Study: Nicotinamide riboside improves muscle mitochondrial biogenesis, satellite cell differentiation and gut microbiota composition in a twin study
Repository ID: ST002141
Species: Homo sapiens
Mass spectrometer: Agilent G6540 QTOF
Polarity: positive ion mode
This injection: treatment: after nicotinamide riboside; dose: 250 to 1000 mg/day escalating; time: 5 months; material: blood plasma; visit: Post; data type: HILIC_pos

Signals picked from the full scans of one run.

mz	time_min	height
583.256	0.60	3.2e4
220.146	0.60	6.4e3
210.221	0.60	5.8e3
333.145	0.61	1.4e4
349.140	0.61	5.4e3
132.102	0.61	4.4e3
140.107	0.61	2.3e3
284.171	0.62	1.3e4
267.144	0.62	1.0e4
134.060	0.63	2.0e4
460.275	0.63	1.8e4
144.982	0.63	1.0e4
146.980	0.63	3.9e3
184.206	0.63	3.4e3
103.955	0.63	2.5e3
647.234	0.63	2.3e3
584.263	0.64	3.2e4
665.246	0.64	2.7e4
144.102	0.64	1.7e4
166.159	0.64	8.9e3
586.273	0.64	8.6e3
144.174	0.64	6.1e3
900.685	0.64	4.2e3
902.701	0.64	4.2e3
100.076	0.65	6.0e4
850.669	0.65	1.9e4
874.670	0.65	1.5e4
876.684	0.65	1.4e4
844.622	0.65	1.2e4
878.571	0.65	1.1e4
872.652	0.65	9.8e3
878.700	0.65	9.6e3
228.233	0.65	7.9e3
794.609	0.66	6.8e5
792.594	0.66	3.9e5
818.609	0.66	3.1e5
790.578	0.66	2.1e5
854.572	0.66	5.9e4
816.592	0.66	5.1e4
856.585	0.66	3.3e4
